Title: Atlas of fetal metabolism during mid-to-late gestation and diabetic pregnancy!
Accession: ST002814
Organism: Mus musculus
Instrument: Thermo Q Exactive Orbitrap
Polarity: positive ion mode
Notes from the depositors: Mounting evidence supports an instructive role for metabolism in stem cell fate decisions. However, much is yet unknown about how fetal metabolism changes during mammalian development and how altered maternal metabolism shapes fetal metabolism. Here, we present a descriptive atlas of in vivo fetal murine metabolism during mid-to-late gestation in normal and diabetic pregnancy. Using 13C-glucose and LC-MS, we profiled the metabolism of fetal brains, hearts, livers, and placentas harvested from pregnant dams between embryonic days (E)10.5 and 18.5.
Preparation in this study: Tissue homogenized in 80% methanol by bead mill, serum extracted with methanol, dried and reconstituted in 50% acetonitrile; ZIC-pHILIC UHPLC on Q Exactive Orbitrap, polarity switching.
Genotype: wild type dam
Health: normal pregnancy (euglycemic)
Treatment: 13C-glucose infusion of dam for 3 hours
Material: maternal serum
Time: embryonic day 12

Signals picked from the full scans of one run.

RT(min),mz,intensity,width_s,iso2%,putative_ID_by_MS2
4.79,118.0717,6.9e5,22,-,
4.79,747.2686,4.7e5,31,14,
4.84,118.1193,4.9e5,19,-,
4.84,118.1014,4.8e5,13,-,
4.90,118.0862,6.3e7,28,-,
4.90,119.0895,3.5e6,25,2,
4.90,164.0913,9.5e5,22,-,Bicine; C6H13NO4 [M+H]+
4.90,248.1483,6.2e5,28,-,CAR 4:0;O; C11H21NO5 [M+H]+
4.90,130.0860,3.8e5,34,10,
4.95,118.0998,6.3e5,28,-,
4.95,118.0817,3.8e5,25,-,
5.00,150.0579,1.3e7,28,5,Methionine; C5H11NO2S [M+H]+
5.00,133.0315,9.6e5,16,4,
5.00,151.0612,7.9e5,28,5,
5.00,189.0864,5.8e5,31,12,
5.05,227.0783,8.7e5,18,-,
5.05,243.0522,4.1e5,18,9,
5.10,409.1855,1.3e6,18,3,C22H25N4O4+
5.10,676.2068,1.0e6,34,12,
5.10,820.2639,3.6e5,18,17,
5.15,205.0965,1.6e7,25,-,C11H13N2O2+
5.15,188.0701,5.6e6,25,1,
5.15,135.1206,9.3e5,28,-,
5.15,146.0596,3.9e5,28,30,
5.20,134.1172,1.4e7,28,-,Diisopropanolamine; C6H15NO2 [M+H]+
5.20,416.1834,6.4e5,22,-,
5.26,138.0546,3.1e6,25,1,
5.31,405.1407,3.9e6,19,3,
5.31,159.0760,2.4e6,25,-,C6H11N2O3+
5.31,350.1020,1.1e6,15,4,
5.31,332.1455,8.2e5,22,-,
5.31,139.0498,7.1e5,22,-,
5.36,223.0334,1.6e6,34,-,
5.36,304.1144,1.6e6,21,-,
5.36,218.0781,9.9e5,24,-,
5.36,359.1200,8.1e5,15,-,
5.41,201.0517,1.7e7,24,1,
5.41,401.0958,2.8e6,15,2,C10H27O12P2+
5.41,423.0776,1.9e6,24,3,
5.41,816.2189,1.1e6,28,12,
5.41,244.0920,7.0e5,25,-,
5.41,434.1204,4.7e5,34,6,
5.41,348.1405,4.6e5,21,-,
5.46,148.0964,1.9e6,25,-,Hydroxyisoleucine; C6H13NO3 [M+H]+
5.46,838.2008,3.8e5,37,-,
5.51,318.1300,5.8e6,18,2,
5.51,166.1069,8.7e5,18,-,
5.56,330.1299,1.2e6,19,-,
5.61,170.0919,5.1e6,37,-,C7H12N3O2+
5.61,616.1744,1.9e6,98,8,
5.61,329.1727,3.8e5,25,-,
5.66,130.0860,5.3e6,25,1,C6H12NO2+
5.66,733.2528,7.5e5,22,12,
5.66,72.0813,6.1e5,19,-,
5.87,116.0375,5.2e5,13,-,
5.93,189.1228,9.1e5,22,-,
5.93,327.1571,7.9e5,22,4,
5.93,731.2367,5.0e5,22,-,
5.93,116.1036,4.2e5,29,-,
5.98,116.0705,4.4e7,22,2,
5.98,117.0738,3.2e6,22,5,
5.98,248.1231,4.5e5,22,-,
5.98,231.1331,3.7e5,16,-,
6.03,116.0563,4.2e5,26,-,
6.03,229.1539,3.7e5,26,-,
6.09,133.0604,4.8e6,23,1,
6.09,115.0503,1.3e6,23,-,
6.09,146.0807,4.0e5,16,-,
6.14,182.0807,3.1e6,23,-,Tyrosine; C9H11NO3 [M+H]+
6.20,122.0810,1.3e7,23,-,
6.20,161.0916,4.5e5,23,6,
6.25,333.1676,1.3e6,19,4,
6.25,162.0582,3.7e5,16,-,
6.31,162.1119,4.1e7,23,1,C7H16NO3+
6.31,160.1328,2.4e7,23,1,
6.31,146.1172,9.4e5,19,-,C7H16NO2+
6.31,166.0527,9.1e5,19,4,Methionine sulfoxide; C5H11NO3S [M+H]+
6.31,234.0762,6.8e5,70,5,
6.36,191.1021,8.0e5,22,-,C7H15N2O4+
6.36,203.1384,7.0e5,16,-,
6.36,197.0891,6.6e5,19,-,
6.41,175.1072,8.9e6,23,1,
6.52,104.0707,2.5e6,42,-,C4H10NO2+
6.63,185.0552,3.7e5,16,-,C7H9N2O4+
6.68,284.1329,5.7e5,28,14,C10H22NO8+
6.68,169.0352,4.2e5,15,-,
6.68,259.0916,3.8e5,19,12,
6.73,241.1286,6.1e5,18,-,
6.73,249.1072,3.7e5,40,-,
6.83,282.1172,4.9e6,18,16,C10H20NO8+
6.83,159.0508,3.1e6,15,-,C4H7N4O3+
6.83,252.1068,1.5e6,18,-,
6.83,183.0859,6.7e5,18,5,
6.83,302.0696,6.7e5,18,12,
6.83,148.0964,5.6e5,22,-,
6.83,253.1102,5.0e5,18,-,
6.88,198.0966,3.1e7,18,12,
6.88,180.0861,3.2e6,18,11,
6.88,201.1067,3.0e6,15,20,
6.88,163.0596,2.1e6,15,10,
6.88,713.0641,1.8e6,18,82,
6.88,711.0670,1.5e6,18,-,
6.88,288.1373,1.3e6,18,13,
6.88,142.0471,8.7e5,12,-,
6.88,717.0582,8.3e5,18,45,
6.88,709.0699,8.3e5,15,-,
6.88,134.0808,6.8e5,22,-,
6.88,145.0491,5.8e5,18,-,
6.88,285.1273,5.4e5,18,27,
6.88,239.1381,5.2e5,57,-,C12H19N2O3+
6.88,255.1168,4.6e5,15,21,
6.88,258.1269,4.0e5,18,-,
6.93,120.0654,5.0e7,18,1,C4H10NO3+
6.93,212.0943,2.9e7,34,5,C7H18NO4S+
6.93,204.1167,4.0e6,12,1,
6.93,102.0551,3.0e6,15,-,
6.93,121.0687,2.2e6,18,-,
6.93,300.1277,1.5e6,12,14,C10H22NO9+
6.93,74.0605,9.9e5,18,-,
6.93,181.0327,9.3e5,18,-,
6.93,158.1535,7.4e5,24,-,
6.93,304.0990,6.2e5,12,16,
6.93,186.1063,5.3e5,18,-,
6.93,223.0916,4.8e5,15,-,
6.93,194.0840,4.6e5,132,-,
6.93,669.1775,4.0e5,31,34,
6.99,205.0813,1.9e6,15,-,
6.99,120.0799,5.6e5,18,-,
6.99,120.0501,3.7e5,16,-,
7.04,188.1024,7.0e5,22,-,
7.04,219.0468,5.5e5,22,14,
7.04,156.0240,4.2e5,22,-,
7.04,331.1519,3.6e5,16,-,
7.09,234.0762,8.6e5,25,-,
7.09,318.1283,7.5e5,19,16,
7.09,383.0850,5.5e5,19,-,
7.09,156.0976,5.2e5,16,-,
7.14,156.0763,5.2e7,19,-,histidine; C6H9N3O2 [M+H]+
7.14,258.1091,1.5e7,19,1,C8H21NO6P+
7.14,110.0713,2.1e6,19,-,C5H8N3+
7.14,90.0552,1.7e6,9,-,
7.14,157.0735,5.6e5,19,-,
7.19,203.0519,5.1e6,28,13,
7.19,209.0721,1.3e6,19,-,
7.19,206.0621,5.2e5,28,25,
7.19,219.0258,4.5e5,31,21,
7.19,156.0560,4.4e5,19,-,
7.19,231.0968,4.4e5,22,-,
7.25,132.0664,1.4e7,16,1,
7.25,284.0787,1.1e6,19,19,C9H18NO7S+
7.25,118.0861,7.0e5,31,-,
7.25,148.0034,5.7e5,28,-,
7.30,90.0552,1.1e7,16,7,
7.30,309.1278,4.0e6,19,-,
7.30,93.0652,2.2e6,16,-,
7.30,132.0710,1.6e6,13,-,
7.30,310.1312,1.6e6,16,-,
7.30,132.1156,1.5e6,19,-,
7.30,132.0353,1.3e6,13,-,
7.30,311.1345,1.2e6,19,-,
7.30,315.1479,9.8e5,22,15,
7.30,270.1172,8.0e5,16,-,
7.30,312.1379,7.4e5,22,-,
7.35,132.0763,2.3e8,19,1,Creatine; C4H9N3O2 [M+H]+
7.35,133.0796,1.1e7,19,-,
7.35,133.0734,2.5e6,19,-,
7.35,230.0949,1.4e6,19,-,Ergothioneine; C9H15N3O2S [M+H]+
7.35,215.0688,1.2e6,16,5,
7.35,263.1451,7.0e5,16,-,
7.35,114.0661,3.7e5,21,-,
7.40,126.0218,1.2e7,18,5,
7.40,132.0363,2.2e6,15,-,
7.40,132.0590,1.9e6,25,-,
7.40,132.1178,1.5e6,12,-,
7.40,251.0355,1.1e6,18,-,
7.40,143.0481,7.6e5,18,-,
7.40,132.0976,4.1e5,25,-,
7.45,130.0497,2.3e7,15,-,
7.45,131.0530,4.6e6,15,-,
7.45,348.0687,2.0e6,18,-,
7.45,147.0556,1.8e6,15,11,
7.45,148.0731,1.3e6,15,-,
7.45,147.0978,8.3e5,12,-,
7.45,147.1244,7.9e5,28,-,
7.45,129.0656,4.9e5,18,-,
7.50,147.0759,1.8e8,21,12,
7.50,132.0566,3.4e6,21,-,
7.50,84.0447,7.2e5,18,14,
7.50,101.0711,4.5e5,21,-,
7.55,150.0859,7.2e6,18,4,C4H12N3O3+
7.55,190.1179,3.0e6,24,-,
7.55,147.0949,1.8e6,21,12,
7.55,133.0599,1.6e6,21,-,
7.55,147.0711,1.6e6,18,-,
7.55,147.1219,1.3e6,15,-,
7.55,293.1442,1.3e6,15,24,
7.55,169.0577,1.1e6,15,-,
7.55,147.0583,9.8e5,15,-,
7.55,147.0838,3.7e5,25,-,
7.55,147.0655,3.6e5,18,-,
7.60,147.1005,4.3e5,15,-,
7.60,147.0520,3.8e5,15,-,
7.60,358.1626,3.8e5,21,-,
7.65,177.0864,2.3e6,18,-,
7.65,363.1494,1.2e6,12,-,
7.65,239.0629,6.3e5,12,-,
7.65,147.0302,5.5e5,12,-,
7.71,446.1850,2.7e6,18,4,C16H32NO13+
7.76,217.0812,2.8e7,15,1,C8H13N2O5+
7.76,433.1549,1.2e6,12,-,
7.76,189.0864,1.1e6,15,-,
7.76,547.1175,6.7e5,15,-,
7.76,511.1065,5.7e5,15,20,
7.76,320.1439,3.9e5,15,-,
7.80,134.0444,8.7e5,18,-,
7.80,190.0704,4.7e5,18,-,
7.85,599.6125,1.9e6,21,-,
7.85,288.0739,1.3e6,21,16,
7.85,293.0452,9.9e5,24,-,
7.85,331.0272,8.0e5,15,-,
7.85,330.9814,6.5e5,21,-,
7.85,330.8836,6.4e5,18,-,
7.85,249.1073,5.1e5,21,-,
7.85,331.1990,5.0e5,15,-,
7.90,331.0435,1.1e8,18,2,
7.90,661.0800,1.4e7,15,6,
7.90,372.0700,1.0e7,18,2,
7.90,496.0618,6.0e6,12,-,
7.90,349.0540,2.6e6,15,-,C16H13O9+
7.90,335.0363,2.2e6,18,-,
7.90,292.9634,1.1e6,21,-,
7.90,898.9156,9.0e5,21,-,
7.90,186.5389,9.0e5,15,-,
7.90,293.2259,8.6e5,18,-,
7.90,73.4529,7.8e5,12,-,
7.90,390.0805,6.2e5,18,-,
7.90,436.0860,5.7e5,15,-,
7.90,661.5814,5.5e5,15,-,
7.90,665.0726,5.4e5,12,-,
7.90,293.0746,4.6e5,21,-,
7.90,353.0252,4.6e5,21,-,
7.90,308.0900,4.5e5,52,-,
7.95,293.0966,1.8e8,21,2,EDTA; C10H16N2O8 [M+H]+
7.95,406.0754,3.0e7,15,2,
7.95,645.1026,6.6e6,15,18,
7.95,488.0731,1.5e6,12,-,
7.95,160.0600,1.3e6,21,-,
7.95,106.0500,8.8e5,21,-,
7.95,653.0917,7.4e5,15,-,
7.95,498.0571,6.8e5,21,-,
7.95,410.0681,6.3e5,15,-,
7.95,975.1390,5.6e5,12,-,
7.95,73.2735,3.7e5,21,-,
8.00,315.0662,5.7e7,15,13,
8.00,148.0600,2.2e6,18,7,glutamic acid; C5H9NO4 [M+H]+
8.00,499.0572,1.3e6,15,-,
8.00,293.0373,6.9e5,25,-,
8.00,293.1105,4.7e5,24,-,
8.06,76.0397,2.8e7,18,1,
8.06,184.0728,3.8e6,19,-,C5H15NO4P+
8.06,390.0979,2.3e6,15,13,
8.06,629.1251,2.1e6,19,36,
8.06,293.2343,4.4e5,21,-,
8.06,314.9177,4.1e5,18,-,
8.06,315.0856,4.0e5,19,-,
8.16,176.1025,2.4e7,19,5,Citrulline; C6H13N3O3 [M+H]+
8.16,159.0760,3.7e6,19,4,
8.16,162.0756,1.0e6,16,28,
8.21,315.0781,8.0e6,82,-,
8.21,214.0902,8.1e5,85,-,
8.21,346.0082,3.8e5,19,-,
8.26,213.0979,1.2e6,99,-,
8.26,317.0548,6.4e5,22,-,
8.32,355.0100,1.7e6,19,57,
8.32,359.0056,6.4e5,19,-,
8.32,354.0105,4.1e5,15,-,
8.37,173.0206,5.5e5,16,-,
8.42,235.0916,2.8e7,19,1,
8.42,276.1181,1.7e6,16,16,C10H18N3O6+
8.47,350.0139,1.6e6,16,-,
8.47,349.0163,1.3e6,16,-,
8.47,192.0320,4.9e5,19,8,
8.52,428.0351,6.3e5,16,-,
8.52,351.0109,4.5e5,16,13,
8.58,241.0303,6.1e5,16,-,Cystine; C6H12N2O4S2 [M+H]+
8.58,212.0428,3.9e5,13,-,
8.69,316.0821,8.7e5,64,-,
8.74,263.0867,4.6e5,17,-,C9H15N2O7+
8.85,142.0261,6.2e5,16,-,
9.07,293.1046,2.1e6,16,-,
9.23,118.0862,7.3e5,177,-,C5H12NO2+
9.28,508.0005,4.3e5,16,-,
9.39,337.1705,1.3e6,16,20,
9.39,413.0424,5.4e5,38,11,
9.44,104.1071,2.5e6,10,-,
9.44,309.1646,5.2e5,16,16,
9.55,315.0662,4.9e6,31,14,
9.55,102.0531,5.3e5,27,-,
9.55,427.0936,3.8e5,9,-,
9.60,104.1071,5.6e6,15,-,
9.60,607.1548,9.2e5,15,-,
9.60,175.1436,4.2e5,21,-,
9.65,293.1475,6.5e6,24,-,
9.65,331.0436,3.7e6,24,-,
9.65,293.0643,2.7e6,21,-,
9.65,293.1340,1.7e6,17,-,
9.65,293.1656,1.7e6,24,-,
9.65,623.1331,1.4e6,21,-,
9.70,293.0966,1.1e9,24,2,
9.70,160.0598,6.4e6,24,-,C6H10NO4+
9.70,585.1864,4.2e6,17,7,C20H33N4O16+
9.70,73.2735,1.9e6,24,-,
9.70,471.0047,1.6e6,27,15,
9.70,132.0651,1.5e6,18,-,C5H10NO3+
9.70,247.0916,7.1e5,24,-,
9.70,88.0388,6.9e5,14,-,
9.70,429.9783,4.4e5,30,-,
9.70,915.2240,4.1e5,18,-,
9.75,292.9596,4.6e6,15,-,
9.75,293.0479,3.2e6,21,-,
9.75,102.0542,2.5e6,17,-,
9.75,293.0698,1.9e6,21,-,
9.75,293.0548,1.1e6,24,-,
9.75,722.0681,1.1e6,21,21,
9.75,146.0432,4.2e5,17,-,
9.75,877.2746,3.6e5,21,-,
9.80,293.1084,2.9e7,24,-,
9.80,293.1137,9.2e6,21,-,
9.80,293.0389,6.5e6,24,-,
9.80,293.2295,5.3e6,30,-,
9.80,293.1184,4.6e6,21,-,
9.80,88.0383,5.9e5,27,-,
10.00,504.1837,3.8e5,37,-,
10.06,315.0785,1.6e7,29,2,EDTA; C10H16N2O8 [M+Na]+
10.06,203.1497,2.5e6,20,-,C8H19N4O2+
10.06,331.0525,7.0e5,23,-,
10.11,394.1442,9.1e5,17,-,Pentetic acid; C14H23N3O10 [M+H]+
10.45,309.0917,4.2e5,17,-,
10.50,248.0210,5.6e5,17,-,
10.73,189.1593,6.1e5,17,-,C9H21N2O2+
10.79,215.0155,2.3e6,18,12,
10.79,210.0604,9.7e5,18,11,
10.90,191.1385,6.1e5,17,1,
11.02,133.0969,2.0e6,17,2,
11.02,116.0706,5.0e5,17,2,C5H9NO2 [M+H]+
11.37,161.1280,5.3e6,17,-,N-Methyllysine; C7H16N2O2 [M+H]+
11.54,177.1018,1.1e6,39,-,
11.54,160.0753,9.0e5,42,-,
12.01,147.1595,3.6e5,10,-,
12.07,169.0942,2.3e6,27,-,
12.07,147.1323,5.0e5,17,-,
12.07,191.0761,4.0e5,34,-,
12.07,147.1062,3.6e5,20,-,
12.12,147.1123,4.9e7,20,1,
12.12,130.0860,3.1e6,20,1,C6H12NO2+
12.12,293.2171,2.0e6,17,-,
12.12,358.1991,1.2e6,20,4,
12.12,315.1990,5.0e5,20,-,
12.18,147.0658,4.4e5,20,-,
12.30,175.1182,8.3e5,13,-,Arginine; C6H14N4O2 [M+H]+
12.57,175.1154,4.4e5,27,-,
12.63,175.1184,3.3e7,23,1,
12.63,197.1003,7.0e5,20,-,Arginine; C6H14N4O2 [M+Na]+
12.63,176.1160,4.9e5,23,-,
13.08,189.1340,5.9e6,24,-,Homoarginine; C7H16N4O2 [M+H]+
13.78,257.9319,3.6e5,25,-,
15.72,234.0763,3.9e5,263,-,C7H17NNaO4S+
16.52,128.9142,4.8e5,13,-,
16.57,128.9701,6.2e5,19,-,
16.63,128.9913,7.1e5,32,-,
16.63,169.0048,3.7e5,13,-,
16.68,168.9454,5.0e7,28,1,
16.68,234.9170,2.9e7,25,1,
16.68,296.9170,2.0e7,22,2,
16.68,274.9092,1.6e7,25,1,
16.68,318.8989,1.6e7,22,2,
16.68,380.8989,1.2e7,22,3,
16.68,526.8814,9.3e6,22,3,
16.68,274.9350,7.4e6,28,2,
16.68,358.9171,7.4e6,22,2,
16.68,340.8807,6.8e6,22,2,
16.68,402.8810,5.8e6,22,3,
16.68,548.8632,5.7e6,22,3,
16.68,632.8452,4.8e6,22,4,
16.68,610.8634,3.7e6,22,5,
16.68,106.9716,3.6e6,28,1,
16.68,424.8629,3.4e6,22,3,
16.68,442.8992,2.9e6,22,4,
16.68,446.8446,2.3e6,22,2,
16.68,654.8270,1.9e6,22,4,
16.68,778.8273,1.7e6,22,7,
16.68,621.8543,1.2e6,22,-,
16.68,663.8453,1.2e6,22,-,
16.68,592.8265,1.1e6,22,3,
16.68,208.9378,1.1e6,25,-,
16.68,590.8542,1.1e6,22,-,
16.68,128.9688,1.1e6,16,-,
16.68,486.8376,8.0e5,22,-,
16.68,552.8086,8.0e5,22,-,
16.68,862.8094,8.0e5,22,-,
